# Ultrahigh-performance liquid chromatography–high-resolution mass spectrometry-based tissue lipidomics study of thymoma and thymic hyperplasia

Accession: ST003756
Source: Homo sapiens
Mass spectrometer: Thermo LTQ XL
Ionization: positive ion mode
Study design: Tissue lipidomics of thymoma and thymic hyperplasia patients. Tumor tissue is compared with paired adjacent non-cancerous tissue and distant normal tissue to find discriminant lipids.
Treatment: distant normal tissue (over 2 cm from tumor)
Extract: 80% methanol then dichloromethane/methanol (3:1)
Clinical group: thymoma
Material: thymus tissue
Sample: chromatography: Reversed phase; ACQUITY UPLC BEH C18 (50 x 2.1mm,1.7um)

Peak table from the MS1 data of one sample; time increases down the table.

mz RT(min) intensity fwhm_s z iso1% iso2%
123.091 15.21 3.3e3 54 - - -
628.586 15.21 3.0e3 19 - - -
146.173 15.21 2.7e3 24 - - -
637.658 15.22 8.5e3 7 1 44 -
857.751 15.22 6.8e3 5 - - -
878.741 15.22 4.0e3 19 - - -
769.672 15.22 2.9e3 34 - - -
642.565 15.22 2.7e3 10 - - -
858.717 15.22 2.5e3 22 - - -
654.602 15.22 2.4e3 25 - - -
620.632 15.24 2.7e4 6 1 38 -
950.799 15.24 6.8e3 17 1 60 -
560.575 15.24 6.5e3 6 - - -
796.699 15.24 5.3e3 42 1 73 -
976.814 15.24 4.8e3 18 1 80 -
156.149 15.24 4.4e3 15 - - -
786.658 15.24 4.0e3 13 - - -
834.676 15.24 3.1e3 4 - - -
158.081 15.24 2.6e3 24 - - -
699.630 15.24 2.6e3 45 - - -
598.575 15.26 2.4e4 41 - - -
665.690 15.26 8.0e3 7 1 50 -
663.673 15.26 3.1e3 5 - - -
736.540 15.26 2.9e3 34 - - -
1071.326 15.26 2.7e3 4 - - -
701.249 15.26 2.6e3 19 - - -
702.573 15.26 2.6e3 14 - - -
670.596 15.28 3.7e3 17 - - -
823.718 15.29 6.7e3 17 - - -
158.117 15.29 3.5e3 90 - - -
832.699 15.29 3.3e3 22 1 74 -
892.782 15.29 2.9e3 9 - - -
250.971 15.29 2.5e3 17 - - -
932.789 15.31 4.6e4 10 1 49 -
624.627 15.31 2.0e4 38 1 43 -
198.723 15.31 2.8e3 9 - - -
904.757 15.33 1.4e4 12 1 55 -
724.642 15.33 9.2e3 12 - - -
750.657 15.33 7.1e3 14 - - -
599.578 15.33 6.9e3 58 - - -
696.611 15.33 4.7e3 15 - - -
874.650 15.33 4.6e3 18 - - -
111.055 15.33 2.8e3 73 - - -
648.460 15.33 2.5e3 25 - - -
958.804 15.35 2.9e4 12 1 54 -
760.643 15.35 2.3e4 27 - - -
681.684 15.35 1.6e4 6 1 45 -
930.772 15.35 1.1e4 13 1 78 -
814.687 15.35 7.3e3 15 - - -
668.652 15.35 6.9e3 18 1 32 -
804.680 15.35 3.7e3 6 - - -
676.658 15.35 3.7e3 22 - - -
848.731 15.35 3.5e3 42 - - -
517.427 15.35 3.1e3 55 - - -
595.584 15.35 2.6e3 10 - - -
663.646 15.35 2.6e3 6 - - -
880.711 15.37 4.8e3 8 1 55 -
194.060 15.37 4.7e3 108 - - -
607.560 15.37 3.8e3 7 - - -
803.694 15.37 3.4e3 12 - - -
618.613 15.37 2.8e3 4 - - -
984.820 15.37 2.8e3 16 - - -
652.658 15.37 2.7e3 10 - - -
813.681 15.38 4.5e3 14 - - -
722.627 15.38 3.9e3 15 - - -
666.637 15.38 3.4e3 18 - - -
131.117 15.38 2.6e3 23 - - -
942.810 15.40 6.1e4 12 1 49 14
914.778 15.40 3.7e4 14 1 60 -
888.762 15.40 2.9e4 14 1 57 -
715.584 15.40 8.3e3 34 1 54 -
732.829 15.40 6.2e3 7 - - -
966.810 15.40 3.9e3 35 - - -
198.732 15.40 3.8e3 19 - - -
694.632 15.40 3.4e3 16 - - -
697.614 15.40 2.8e3 9 - - -
117.146 15.40 2.5e3 21 - - -
647.555 15.42 9.4e3 10 1 44 -
668.617 15.42 7.8e3 12 1 30 -
774.658 15.42 6.5e3 26 1 61 -
695.537 15.42 5.1e3 11 - - -
628.600 15.42 4.4e3 23 - - -
968.825 15.42 3.5e3 44 - - -
884.851 15.42 2.9e3 4 - - -
761.646 15.44 9.7e3 27 - - -
307.054 15.44 4.0e3 90 - - -
314.268 15.44 2.4e3 40 - - -
684.612 15.46 3.6e4 16 - - -
660.664 15.46 3.0e3 5 - - -
260.222 15.46 2.9e3 33 - - -
809.704 15.46 2.7e3 41 - - -
696.648 15.46 2.7e3 15 - - -
712.643 15.47 4.7e4 11 1 41 -
686.617 15.47 2.9e3 28 - - -
198.734 15.47 2.5e3 4 - - -
176.107 15.47 2.4e3 12 - - -
679.706 15.49 3.6e4 6 1 40 -
874.321 15.49 2.2e4 7 1 65 66
608.631 15.49 7.6e3 6 1 48 -
863.749 15.49 5.5e3 42 - - -
198.730 15.49 4.5e3 9 - - -
872.706 15.49 4.2e3 10 1 57 -
826.709 15.49 3.3e3 7 - - -
180.080 15.49 2.9e3 102 - - -
840.706 15.49 2.5e3 14 - - -
710.627 15.51 2.4e4 11 1 45 -
810.715 15.51 3.7e3 52 1 61 -
256.263 15.51 3.0e3 38 - - -
738.659 15.53 6.0e4 9 1 35 8
833.841 15.53 9.0e3 6 1 54 -
886.746 15.53 7.2e3 38 - - -
144.065 15.53 4.1e3 15 - - -
674.541 15.53 2.4e3 21 - - -
736.643 15.54 3.9e4 7 1 41 -
846.692 15.54 5.2e3 6 1 52 -
1177.810 15.54 5.0e3 11 - - -
228.195 15.54 3.3e3 109 - - -
1031.284 15.56 4.4e3 6 1 95 97
487.038 15.56 3.8e3 90 - - -
618.031 15.56 2.5e3 26 - - -
108.922 15.58 6.2e4 6 - - -
109.033 15.58 5.7e4 6 3 15 -
109.144 15.58 5.2e4 6 - - -
109.255 15.58 2.9e4 5 - - -
981.315 15.58 7.2e3 3 - - -
1037.338 15.58 4.3e3 5 1 58 -
775.273 15.58 3.5e3 12 - - -
880.757 15.58 2.9e3 42 - - -
130.122 15.58 2.8e3 42 - - -
699.593 15.60 1.1e4 12 1 50 -
1036.337 15.60 4.1e3 5 - - -
672.622 15.60 3.6e3 4 - - -
1022.301 15.60 3.5e3 4 1 83 -
861.734 15.60 3.3e3 13 - - -
1178.814 15.60 3.2e3 16 - - -
1021.302 15.60 3.1e3 4 - - -
429.190 15.60 3.0e3 26 - - -
236.112 15.60 3.0e3 48 - - -
816.705 15.61 5.8e4 11 1 38 -
843.728 15.61 3.7e4 9 1 58 16
788.674 15.61 2.7e4 14 1 49 -
762.658 15.61 2.0e4 16 - - -
744.650 15.61 1.9e4 9 1 50 13
665.689 15.61 8.0e3 5 1 38 -
191.085 15.61 4.0e3 82 - - -
794.894 15.61 3.6e3 25 - - -
636.663 15.61 3.0e3 6 - - -
124.039 15.61 2.8e3 64 - - -
965.671 15.61 2.7e3 26 - - -
934.805 15.63 3.0e4 11 1 57 18
906.772 15.63 1.3e4 10 1 71 -
560.574 15.63 1.1e4 6 1 47 -
632.630 15.63 9.8e3 5 1 48 -
834.715 15.63 6.4e3 18 1 61 -
586.589 15.63 3.1e3 4 - - -
960.820 15.65 2.0e4 11 1 61 -
824.730 15.65 7.6e3 12 1 50 -
972.783 15.65 3.4e3 11 - - -
830.660 15.67 1.2e4 6 1 55 -
178.037 15.67 5.1e3 73 - - -
470.418 15.67 3.1e3 57 - - -
842.720 15.68 2.3e4 8 - - -
100.111 15.68 1.8e4 63 - - -
814.688 15.68 1.4e4 8 - - -
698.626 15.68 4.9e3 44 - - -
244.190 15.68 3.3e3 51 - - -
283.018 15.68 2.8e3 73 - - -
326.268 15.68 2.4e3 26 - - -
790.690 15.70 5.0e4 16 1 37 10
864.762 15.70 1.2e4 34 - - -
890.778 15.72 3.6e4 22 1 56 -
763.661 15.72 1.0e4 17 - - -
850.746 15.72 5.3e3 22 1 54 -
761.864 15.72 3.6e3 12 - - -
868.719 15.72 3.4e3 12 - - -
902.777 15.72 2.5e3 12 - - -
116.143 15.74 5.4e4 140 - - -
944.825 15.74 4.5e4 16 1 54 20
840.703 15.74 7.2e3 17 - - -
725.645 15.74 4.3e3 20 - - -
760.860 15.74 4.0e3 10 - - -
729.599 15.74 3.7e3 32 - - -
121.119 15.74 3.1e3 20 - - -
894.799 15.74 3.0e3 19 - - -
370.294 15.74 2.6e3 23 - - -
196.848 15.76 6.6e3 8 - - -
102.125 15.76 5.9e3 10 - - -
850.293 15.76 3.8e3 12 - - -
588.605 15.76 3.7e3 9 - - -
198.719 15.76 3.4e3 10 - - -
778.689 15.77 2.9e4 13 1 49 11
868.737 15.77 1.1e4 12 1 70 -
865.765 15.77 6.3e3 35 - - -
876.762 15.77 4.1e3 41 - - -
841.709 15.79 4.3e3 16 - - -
970.842 15.79 3.4e3 21 - - -
1055.804 15.79 2.8e3 5 - - -
704.690 15.79 2.5e3 6 - - -
750.658 15.81 1.6e4 14 1 47 -
866.720 15.81 7.1e3 15 1 59 -
652.658 15.81 5.5e3 13 1 41 -
856.720 15.81 5.4e3 37 1 64 -
696.685 15.81 4.0e3 11 - - -
803.692 15.83 6.4e3 20 - - -
664.658 15.83 5.8e3 11 - - -
882.736 15.83 3.8e3 20 - - -
352.247 15.83 3.7e3 81 - - -
125.070 15.83 3.2e3 13 - - -
920.768 15.85 4.6e4 7 1 57 15
948.340 15.85 3.1e4 10 1 77 53
892.737 15.85 2.6e4 7 1 61 17
130.158 15.85 1.9e4 72 - - -
102.369 15.85 8.6e3 5 - - -
845.803 15.85 6.4e3 7 1 49 -
777.677 15.85 4.0e3 15 - - -
1030.802 15.86 4.6e3 7 - - -
113.070 15.86 4.6e3 27 - - -
970.781 15.86 3.7e3 7 - - -
800.746 15.86 3.6e3 9 - - -
150.112 15.86 3.2e3 62 - - -
698.663 15.86 3.1e3 11 - - -
828.689 15.86 2.8e3 20 - - -
638.642 15.86 2.4e3 13 - - -
866.778 15.88 8.2e3 25 - - -
805.708 15.88 8.0e3 15 1 23 -
1179.825 15.88 5.1e3 11 1 78 -
457.434 15.88 3.1e3 46 - - -
194.117 15.88 2.7e3 69 - - -
879.781 15.88 2.6e3 44 - - -
839.750 15.88 2.6e3 59 - - -
694.668 15.88 2.4e3 14 - - -
854.705 15.88 2.4e3 21 - - -
117.146 15.90 3.5e4 6 - - -
117.257 15.90 3.3e4 5 - - -
117.368 15.90 3.2e4 5 - - -
920.825 15.90 3.2e4 15 1 58 18
117.479 15.90 1.6e4 4 - - -
802.689 15.90 9.8e3 21 - - -
936.819 15.90 7.9e3 12 - - -
231.116 15.90 5.8e3 57 - - -
742.680 15.90 5.0e3 16 - - -
743.615 15.90 4.5e3 31 1 45 -
910.804 15.90 2.5e3 10 - - -
740.674 15.92 5.3e4 11 - - -
946.840 15.92 2.1e4 17 1 63 -
892.794 15.92 2.1e4 37 1 66 -
630.616 15.92 1.3e4 24 - - -
776.673 15.92 9.2e3 15 - - -
757.631 15.92 4.4e3 33 1 63 -
714.649 15.92 3.7e3 14 - - -
696.647 15.92 3.4e3 16 1 59 -
964.852 15.92 2.7e3 7 - - -
883.739 15.92 2.6e3 15 - - -
275.277 15.92 2.6e3 49 - - -
738.659 15.94 5.9e4 10 1 41 -
861.871 15.94 7.9e3 5 1 67 -
836.731 15.94 7.2e3 47 1 55 -
196.847 15.94 7.1e3 9 - - -
838.747 15.94 4.8e3 57 - - -
228.149 15.94 4.2e3 44 - - -
871.738 15.94 3.8e3 7 - - -
769.629 15.94 3.6e3 11 - - -
904.793 15.94 3.3e3 50 1 53 -
429.174 15.94 3.3e3 16 - - -
1056.263 15.94 2.8e3 5 - - -
636.663 15.94 2.8e3 5 - - -
406.916 15.94 2.7e3 15 - - -
965.634 15.94 2.5e3 17 - - -
284.295 15.94 2.5e3 32 - - -
855.710 15.94 2.5e3 10 - - -
260.222 15.94 2.4e3 25 - - -
852.762 15.95 4.5e3 21 - - -
937.822 15.95 4.2e3 16 - - -
722.663 15.95 2.5e3 23 - - -
862.746 15.97 9.9e3 11 - - -
868.717 15.97 4.0e3 21 1 71 -
962.835 15.99 6.6e3 14 1 64 -
604.600 15.99 6.1e3 11 - - -
896.754 15.99 4.3e3 14 - - -
867.781 15.99 4.0e3 26 - - -
975.802 15.99 3.4e3 17 - - -
835.719 15.99 2.5e3 7 - - -
137.045 16.01 6.8e3 34 - - -
948.787 16.01 5.6e3 13 1 51 -
897.754 16.01 4.4e3 11 - - -
795.644 16.01 3.0e3 12 - - -
853.766 16.01 2.7e3 35 - - -
918.752 16.02 1.3e4 16 - - -
922.766 16.02 3.6e3 5 - - -
821.659 16.02 3.5e3 8 1 73 -
1061.821 16.02 3.3e3 5 - - -
130.122 16.02 2.5e3 30 - - -
847.675 16.06 3.2e3 10 - - -
972.855 16.06 3.0e3 24 - - -
550.626 16.06 2.7e3 34 - - -
726.658 16.08 1.0e4 22 1 56 -
588.606 16.08 4.9e3 6 1 43 -
129.102 16.08 3.2e3 19 - - -
318.942 16.10 4.5e3 30 - - -
678.673 16.10 4.4e3 21 1 60 -
782.710 16.11 5.9e3 14 - - -
788.892 16.11 2.6e3 7 - - -
889.667 16.11 2.5e3 8 - - -
102.533 16.13 4.6e4 8 - - -
102.645 16.13 2.7e4 6 - - -
899.707 16.13 1.2e4 8 1 66 23
908.747 16.13 9.6e3 6 1 66 -
915.680 16.13 9.0e3 5 1 47 -
880.716 16.13 8.1e3 6 1 64 -
1082.833 16.13 7.8e3 7 1 71 24
919.755 16.13 7.5e3 15 - - -
950.816 16.13 6.1e3 7 - - -
873.692 16.13 4.1e3 11 1 65 -
1037.822 16.13 2.7e3 5 - - -
326.268 16.13 2.5e3 21 - - -
752.674 16.15 4.6e4 13 1 37 7
1022.358 16.15 2.7e4 9 1 86 73
972.798 16.15 2.7e4 8 1 70 -
944.767 16.15 2.6e4 7 1 72 -
110.483 16.15 7.6e3 5 - - -
110.594 16.15 6.6e3 4 - - -
923.833 16.15 4.0e3 6 - - -
710.663 16.15 2.9e3 23 - - -
1157.346 16.17 6.1e4 5 1 88 47
884.750 16.17 7.1e3 15 1 65 -
821.804 16.17 6.5e3 6 - - -
171.185 16.17 4.3e3 65 - - -
940.794 16.17 3.9e3 8 - - -
174.127 16.17 2.8e3 82 - - -
1156.344 16.18 5.2e4 6 - - -
125.370 16.18 1.3e4 5 - - -
325.219 16.18 1.2e4 69 - - -
831.724 16.18 5.9e3 19 - - -
776.746 16.18 5.7e3 5 - - -
146.081 16.18 2.6e3 13 - - -
847.292 16.18 2.6e3 12 - - -
1058.832 16.20 7.7e3 7 1 76 -
948.856 16.20 7.6e3 9 1 71 -
340.924 16.20 2.4e3 51 - - -
847.820 16.22 2.6e4 6 1 44 13
802.762 16.22 2.0e4 7 1 53 13
858.752 16.22 1.1e4 13 - - -
922.840 16.22 7.9e3 9 1 64 -
896.746 16.22 7.0e3 12 - - -
878.777 16.22 4.7e3 39 - - -
895.812 16.22 4.6e3 18 - - -
910.766 16.22 3.5e3 12 1 62 -
906.808 16.22 3.5e3 21 - - -
880.794 16.22 2.8e3 36 1 67 -
131.117 16.22 2.8e3 13 - - -
698.663 16.22 2.7e3 14 - - -
362.150 16.22 2.6e3 44 - - -
136.061 16.24 5.7e3 66 - - -
680.689 16.24 3.5e3 12 - - -
432.237 16.24 2.6e3 37 - - -
722.642 16.24 2.6e3 5 - - -
692.689 16.24 2.6e3 7 - - -
228.990 16.24 2.6e3 30 - - -
832.737 16.25 4.8e4 9 1 45 9
804.705 16.25 3.5e4 12 1 41 -
830.720 16.25 7.9e3 21 - - -
265.195 16.25 6.5e3 142 - - -
724.714 16.25 4.0e3 7 1 49 -
151.061 16.25 3.4e3 16 - - -
128.070 16.25 3.2e3 11 - - -
726.694 16.25 3.0e3 10 - - -
250.972 16.25 2.9e3 52 - - -
550.626 16.25 2.5e3 9 - - -
974.814 16.27 3.4e4 5 1 55 27
856.737 16.27 9.7e3 6 1 59 -
884.769 16.27 9.4e3 7 1 58 -
910.784 16.27 7.8e3 5 1 46 -
632.632 16.27 7.5e3 19 1 44 -
882.752 16.27 6.7e3 8 1 59 -
388.341 16.27 4.2e3 33 - - -
429.164 16.27 3.3e3 10 - - -
722.700 16.27 2.5e3 13 - - -
389.395 16.27 2.5e3 39 - - -
145.169 16.29 6.2e4 23 - - -
740.675 16.29 5.4e4 10 1 38 -
105.424 16.29 5.7e3 4 - - -
173.201 16.29 4.5e3 53 - - -
224.956 16.29 3.3e3 86 - - -
198.731 16.29 3.1e3 18 - - -
138.091 16.29 2.4e3 9 - - -
114.110 16.29 2.4e3 4 - - -
823.676 16.32 1.0e4 7 1 55 -
797.660 16.32 5.4e3 10 1 54 -
771.644 16.32 3.8e3 9 1 67 -
839.650 16.32 2.8e3 6 - - -
813.634 16.32 2.7e3 5 - - -
272.937 16.34 5.4e3 91 - - -
872.813 16.34 4.4e3 9 - - -
912.788 16.34 3.0e3 7 - - -
849.692 16.38 1.8e4 7 1 37 -
847.732 16.38 6.7e3 4 - - -
865.665 16.38 5.7e3 7 1 66 -
846.714 16.38 3.8e3 6 - - -
955.849 16.38 2.6e3 7 - - -
925.769 16.39 8.1e3 10 - - -
